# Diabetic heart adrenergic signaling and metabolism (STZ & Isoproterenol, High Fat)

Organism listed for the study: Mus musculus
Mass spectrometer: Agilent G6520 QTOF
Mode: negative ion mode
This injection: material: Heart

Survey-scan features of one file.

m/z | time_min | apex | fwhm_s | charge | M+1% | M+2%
255.233 | 18.94 | 8.0e2 | 20 | - | - | -
720.109 | 18.94 | 7.5e2 | 5 | - | - | -
396.866 | 18.96 | 1.0e3 | 11 | - | - | -
473.277 | 18.96 | 1.0e3 | 5 | - | - | -
635.358 | 18.96 | 9.8e2 | 152 | - | - | -
416.271 | 18.96 | 9.8e2 | 45 | - | - | -
345.095 | 18.96 | 9.5e2 | 8 | - | - | -
581.369 | 18.97 | 1.4e3 | 45 | - | - | -
263.009 | 18.97 | 1.4e3 | 4 | - | - | -
116.959 | 18.97 | 1.1e3 | 15 | - | - | -
274.055 | 18.97 | 1.1e3 | 10 | - | - | -
289.909 | 18.97 | 1.0e3 | 18 | - | - | -
176.048 | 18.97 | 9.1e2 | 6 | - | - | -
370.871 | 18.97 | 7.3e2 | 10 | - | - | -
259.923 | 18.99 | 9.6e2 | 4 | - | - | -
515.292 | 18.99 | 9.6e2 | 28 | - | - | -
418.241 | 18.99 | 7.8e2 | 18 | - | - | -
691.974 | 18.99 | 7.7e2 | 19 | - | - | -
365.891 | 18.99 | 7.4e2 | 9 | - | - | -
59.016 | 19.02 | 1.2e3 | 21 | - | - | -
476.335 | 19.02 | 1.1e3 | 8 | - | - | -
477.270 | 19.02 | 1.0e3 | 10 | - | - | -
459.309 | 19.02 | 9.5e2 | 37 | - | - | -
347.213 | 19.02 | 7.4e2 | 34 | - | - | -
130.995 | 19.04 | 9.1e2 | 12 | - | - | -
136.893 | 19.04 | 8.0e2 | 12 | - | - | -
177.037 | 19.04 | 7.2e2 | 9 | - | - | -
328.964 | 19.06 | 1.4e3 | 10 | - | - | -
444.241 | 19.06 | 8.1e2 | 28 | - | - | -
444.937 | 19.07 | 1.5e3 | 6 | - | - | -
195.907 | 19.07 | 1.2e3 | 28 | - | - | -
464.918 | 19.07 | 9.6e2 | 8 | - | - | -
259.920 | 19.07 | 9.5e2 | 7 | - | - | -
489.041 | 19.09 | 1.3e3 | 7 | - | - | -
453.013 | 19.09 | 1.2e3 | 7 | - | - | -
275.109 | 19.09 | 8.5e2 | 22 | - | - | -
223.001 | 19.09 | 7.5e2 | 9 | - | - | -
978.145 | 19.09 | 7.3e2 | 6 | - | - | -
116.930 | 19.11 | 8.5e2 | 10 | - | - | -
168.991 | 19.12 | 1.5e3 | 10 | - | - | -
103.005 | 19.12 | 1.4e3 | 14 | - | - | -
188.985 | 19.12 | 1.3e3 | 9 | - | - | -
190.974 | 19.12 | 1.0e3 | 10 | - | - | -
283.267 | 19.12 | 7.7e2 | 40 | - | - | -
1122.019 | 19.12 | 7.4e2 | 77 | - | - | -
255.090 | 19.14 | 1.5e3 | 14 | - | - | -
388.967 | 19.14 | 1.2e3 | 8 | - | - | -
310.991 | 19.14 | 1.2e3 | 4 | - | - | -
571.044 | 19.14 | 9.8e2 | 8 | - | - | -
422.964 | 19.14 | 8.6e2 | 5 | - | - | -
525.076 | 19.14 | 7.9e2 | 8 | - | - | -
374.995 | 19.14 | 6.9e2 | 8 | - | - | -
528.056 | 19.15 | 1.5e3 | 12 | - | - | -
579.074 | 19.15 | 1.2e3 | 7 | - | - | -
264.040 | 19.15 | 1.1e3 | 11 | - | - | -
318.981 | 19.15 | 9.0e2 | 11 | - | - | -
492.960 | 19.15 | 8.4e2 | 8 | - | - | -
550.061 | 19.15 | 8.4e2 | 8 | - | - | -
1066.163 | 19.15 | 7.7e2 | 9 | - | - | -
473.285 | 19.17 | 1.2e3 | 8 | - | - | -
160.963 | 19.17 | 1.1e3 | 14 | - | - | -
155.948 | 19.17 | 1.1e3 | 17 | - | - | -
344.987 | 19.17 | 1.0e3 | 8 | - | - | -
1159.991 | 19.17 | 7.8e2 | 60 | - | - | -
673.361 | 19.17 | 7.8e2 | 13 | - | - | -
176.902 | 19.19 | 1.5e3 | 17 | - | - | -
209.937 | 19.19 | 1.1e3 | 16 | - | - | -
864.092 | 19.19 | 7.7e2 | 13 | - | - | -
828.106 | 19.20 | 1.2e3 | 10 | 1 | 42 | -
133.012 | 19.20 | 1.2e3 | 19 | - | - | -
249.039 | 19.20 | 1.1e3 | 6 | - | - | -
617.347 | 19.20 | 9.0e2 | 88 | - | - | -
938.995 | 19.22 | 9.3e2 | 161 | - | - | -
491.275 | 19.22 | 8.4e2 | 13 | - | - | -
145.015 | 19.24 | 9.8e2 | 7 | - | - | -
432.265 | 19.25 | 7.6e2 | 17 | - | - | -
311.910 | 19.25 | 7.6e2 | 14 | - | - | -
387.002 | 19.27 | 1.5e3 | 7 | - | - | -
356.996 | 19.27 | 9.5e2 | 11 | - | - | -
388.974 | 19.27 | 8.1e2 | 8 | - | - | -
418.236 | 19.29 | 7.9e2 | 5 | - | - | -
448.282 | 19.29 | 6.8e2 | 8 | - | - | -
116.931 | 19.30 | 1.0e3 | 10 | - | - | -
255.236 | 19.30 | 8.8e2 | 27 | - | - | -
475.290 | 19.30 | 7.4e2 | 8 | - | - | -
348.910 | 19.32 | 1.2e3 | 10 | - | - | -
350.866 | 19.32 | 9.7e2 | 17 | - | - | -
96.965 | 19.34 | 1.5e3 | 4 | - | - | -
396.865 | 19.34 | 1.5e3 | 13 | - | - | -
273.884 | 19.34 | 7.8e2 | 29 | - | - | -
138.938 | 19.34 | 7.1e2 | 31 | - | - | -
637.348 | 19.34 | 6.9e2 | 24 | - | - | -
216.912 | 19.35 | 1.3e3 | 9 | - | - | -
476.331 | 19.35 | 9.6e2 | 18 | - | - | -
309.102 | 19.37 | 1.5e3 | 35 | - | - | -
501.268 | 19.37 | 1.0e3 | 20 | - | - | -
155.950 | 19.39 | 1.2e3 | 14 | - | - | -
260.919 | 19.40 | 7.5e2 | 14 | - | - | -
177.041 | 19.40 | 6.9e2 | 12 | - | - | -
233.048 | 19.42 | 1.2e3 | 10 | - | - | -
330.918 | 19.42 | 8.8e2 | 9 | - | - | -
711.941 | 19.42 | 6.9e2 | 87 | - | - | -
249.038 | 19.44 | 1.1e3 | 8 | - | - | -
515.279 | 19.44 | 8.1e2 | 11 | - | - | -
253.022 | 19.44 | 7.4e2 | 6 | - | - | -
444.900 | 19.45 | 8.3e2 | 15 | - | - | -
88.989 | 19.45 | 8.0e2 | 6 | - | - | -
275.106 | 19.45 | 7.8e2 | 22 | - | - | -
991.953 | 19.45 | 6.9e2 | 102 | - | - | -
197.959 | 19.47 | 1.1e3 | 18 | - | - | -
475.297 | 19.47 | 8.7e2 | 32 | - | - | -
192.962 | 19.47 | 7.9e2 | 7 | - | - | -
368.925 | 19.47 | 7.2e2 | 7 | - | - | -
136.892 | 19.47 | 7.0e2 | 33 | - | - | -
259.923 | 19.49 | 1.2e3 | 37 | - | - | -
450.314 | 19.49 | 1.2e3 | 94 | - | - | -
365.225 | 19.49 | 6.9e2 | 13 | - | - | -
432.268 | 19.50 | 8.7e2 | 77 | - | - | -
249.036 | 19.50 | 7.5e2 | 7 | - | - | -
591.332 | 19.50 | 7.1e2 | 26 | - | - | -
314.907 | 19.50 | 6.9e2 | 12 | - | - | -
477.270 | 19.52 | 1.4e3 | 53 | - | - | -
491.266 | 19.52 | 9.0e2 | 22 | - | - | -
505.288 | 19.52 | 8.5e2 | 11 | - | - | -
370.872 | 19.54 | 9.8e2 | 14 | - | - | -
504.297 | 19.54 | 9.8e2 | 17 | - | - | -
133.008 | 19.54 | 6.9e2 | 10 | - | - | -
289.915 | 19.55 | 1.3e3 | 12 | - | - | -
476.335 | 19.55 | 1.2e3 | 48 | - | - | -
274.053 | 19.55 | 1.2e3 | 54 | - | - | -
345.091 | 19.55 | 1.2e3 | 13 | - | - | -
501.264 | 19.55 | 9.7e2 | 22 | - | - | -
530.321 | 19.55 | 9.2e2 | 127 | - | - | -
352.860 | 19.55 | 9.0e2 | 19 | - | - | -
346.880 | 19.55 | 7.6e2 | 19 | - | - | -
174.062 | 19.55 | 7.3e2 | 8 | - | - | -
473.279 | 19.57 | 1.2e3 | 57 | - | - | -
327.022 | 19.57 | 9.4e2 | 47 | - | - | -
318.889 | 19.57 | 8.9e2 | 24 | - | - | -
330.931 | 19.57 | 8.3e2 | 9 | - | - | -
297.824 | 19.57 | 7.6e2 | 20 | - | - | -
364.240 | 19.59 | 1.0e3 | 97 | - | - | -
490.294 | 19.59 | 9.0e2 | 20 | - | - | -
235.924 | 19.59 | 8.9e2 | 27 | - | - | -
211.931 | 19.59 | 8.3e2 | 10 | - | - | -
404.233 | 19.59 | 7.7e2 | 20 | - | - | -
513.299 | 19.59 | 7.0e2 | 15 | - | - | -
137.937 | 19.60 | 7.0e2 | 22 | - | - | -
311.906 | 19.62 | 1.4e3 | 34 | - | - | -
290.908 | 19.62 | 1.2e3 | 56 | - | - | -
337.902 | 19.62 | 8.0e2 | 28 | - | - | -
200.985 | 19.62 | 6.8e2 | 4 | - | - | -
116.930 | 19.64 | 9.7e2 | 12 | - | - | -
211.079 | 19.64 | 8.8e2 | 52 | - | - | -
491.271 | 19.64 | 8.7e2 | 7 | - | - | -
275.110 | 19.67 | 8.8e2 | 18 | - | - | -
459.311 | 19.67 | 8.4e2 | 7 | - | - | -
465.256 | 19.67 | 8.2e2 | 18 | - | - | -
418.234 | 19.67 | 7.4e2 | 12 | - | - | -
490.285 | 19.69 | 8.8e2 | 13 | - | - | -
396.870 | 19.70 | 1.2e3 | 11 | - | - | -
419.038 | 19.70 | 7.0e2 | 9 | - | - | -
502.011 | 19.72 | 1.4e3 | 9 | 1 | 31 | -
450.030 | 19.72 | 1.2e3 | 5 | - | - | -
369.041 | 19.72 | 9.1e2 | 8 | - | - | -
347.211 | 19.72 | 7.8e2 | 31 | - | - | -
517.282 | 19.72 | 6.8e2 | 12 | - | - | -
383.056 | 19.74 | 1.6e3 | 9 | - | - | -
708.140 | 19.74 | 1.2e3 | 8 | - | - | -
715.103 | 19.74 | 9.1e2 | 7 | 1 | 41 | -
210.997 | 19.75 | 1.4e3 | 11 | - | - | -
249.038 | 19.75 | 1.1e3 | 25 | - | - | -
384.009 | 19.75 | 9.4e2 | 13 | - | - | -
515.282 | 19.75 | 7.2e2 | 15 | - | - | -
579.988 | 19.75 | 7.1e2 | 7 | - | - | -
450.034 | 19.77 | 9.9e2 | 10 | - | - | -
116.961 | 19.78 | 1.4e3 | 42 | - | - | -
195.909 | 19.78 | 1.1e3 | 43 | - | - | -
488.286 | 19.80 | 1.4e3 | 58 | - | - | -
283.265 | 19.80 | 7.8e2 | 57 | - | - | -
491.266 | 19.82 | 1.0e3 | 9 | - | - | -
409.281 | 19.82 | 6.8e2 | 89 | - | - | -
504.305 | 19.83 | 1.1e3 | 22 | - | - | -
450.309 | 19.85 | 1.1e3 | 7 | - | - | -
339.036 | 19.87 | 8.2e2 | 35 | - | - | -
506.303 | 19.87 | 7.2e2 | 12 | - | - | -
289.910 | 19.88 | 1.4e3 | 17 | - | - | -
558.065 | 19.88 | 7.9e2 | 19 | - | - | -
581.363 | 19.90 | 1.3e3 | 20 | 1 | 39 | -
321.197 | 19.90 | 7.1e2 | 8 | - | - | -
346.881 | 19.92 | 8.7e2 | 31 | 3 | 70 | -
230.916 | 19.92 | 8.2e2 | 14 | - | - | -
275.107 | 19.93 | 8.6e2 | 18 | - | - | -
253.021 | 19.93 | 7.3e2 | 27 | - | - | -
352.861 | 19.95 | 1.2e3 | 10 | - | - | -
174.060 | 19.95 | 9.7e2 | 73 | - | - | -
260.921 | 19.95 | 9.2e2 | 30 | - | - | -
691.975 | 19.97 | 9.6e2 | 45 | - | - | -
444.242 | 19.97 | 9.5e2 | 49 | - | - | -
255.234 | 19.97 | 7.7e2 | 6 | - | - | -
